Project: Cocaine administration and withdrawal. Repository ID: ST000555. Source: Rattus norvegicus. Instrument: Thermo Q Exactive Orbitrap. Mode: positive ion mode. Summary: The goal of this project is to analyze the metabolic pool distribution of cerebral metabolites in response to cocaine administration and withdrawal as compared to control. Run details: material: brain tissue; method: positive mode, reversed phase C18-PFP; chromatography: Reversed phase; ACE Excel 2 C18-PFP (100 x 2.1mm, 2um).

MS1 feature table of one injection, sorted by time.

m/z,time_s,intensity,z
500.4,327,4.7e4,-
467.4,327,2.6e4,-
543.5,327,3.9e4,-
563.5,327,3.6e4,-
593.5,327,3.2e4,-
577.7,327,3.0e4,-
291.0,327,2.9e4,-
624.2,327,2.7e4,-
545.4,327,2.6e4,-
264.4,328,1.1e5,-
272.4,328,9.9e4,-
282.2,328,9.5e4,-
605.5,328,9.2e4,1
607.4,328,7.2e4,-
290.0,328,7.1e4,-
569.2,328,7.0e4,1
283.0,328,5.0e4,-
265.1,328,3.8e4,-
413.9,328,3.5e4,-
589.4,328,3.4e4,-
623.4,328,3.1e4,-
533.1,328,3.0e4,-
511.6,328,2.9e4,-
718.3,328,7.1e4,-
689.6,328,6.8e4,-
469.5,328,3.9e4,-
573.3,328,3.9e4,-
620.4,328,3.2e4,-
604.5,328,3.1e4,-
621.3,328,2.9e4,-
707.4,328,2.6e4,-
375.4,328,5.5e4,-
536.0,328,3.5e4,-
760.5,329,4.3e4,1
269.0,329,4.0e4,-
385.4,329,3.1e4,-
626.4,329,2.6e4,-
691.2,330,1.2e5,-
639.6,330,1.1e5,-
668.2,330,6.9e4,-
96.1,330,6.5e4,-
191.2,330,6.2e4,-
443.5,330,3.7e4,-
479.6,330,3.4e4,-
274.3,330,3.0e4,-
682.2,330,2.8e4,-
431.4,330,2.7e4,-
438.3,330,2.7e4,-
447.3,330,2.7e4,-
482.4,330,2.6e4,-
198.2,330,1.0e5,-
642.2,330,9.1e4,1
351.3,330,5.6e4,-
345.5,330,3.5e4,-
449.7,330,3.1e4,-
328.2,330,3.1e4,-
512.2,330,2.8e4,-
368.8,330,2.8e4,-
820.6,330,2.6e4,-
664.4,330,2.6e4,-
283.1,331,4.6e4,-
329.3,331,4.1e4,-
420.3,331,3.8e4,-
314.4,331,3.3e4,-
95.6,331,2.7e4,-
332.1,331,1.1e5,1
297.3,331,4.7e4,-
613.5,331,3.8e4,-
292.2,331,3.8e4,-
287.2,331,3.2e4,-
425.4,331,3.2e4,-
341.3,331,3.1e4,-
315.1,331,5.6e4,-
380.2,331,3.5e4,-
313.2,331,3.3e4,-
479.9,332,6.2e4,-
300.4,332,8.2e4,-
679.5,332,4.5e4,1
689.3,332,4.4e4,-
636.2,333,9.6e4,1
325.3,333,9.5e4,-
318.3,333,8.1e4,-
316.2,333,7.7e4,-
502.4,333,6.9e4,1
638.2,333,5.5e4,-
326.3,333,5.1e4,-
544.4,333,5.1e4,-
303.3,333,4.4e4,-
327.4,333,2.8e4,-
458.9,333,2.7e4,-
699.9,333,2.6e4,-
693.2,333,2.6e4,-
308.4,333,1.0e5,-
677.6,333,7.6e4,-
423.3,333,2.9e4,-
377.4,333,8.2e4,-
355.3,333,4.8e4,-
583.7,333,4.2e4,-
622.4,333,2.9e4,-
422.3,334,5.9e4,-
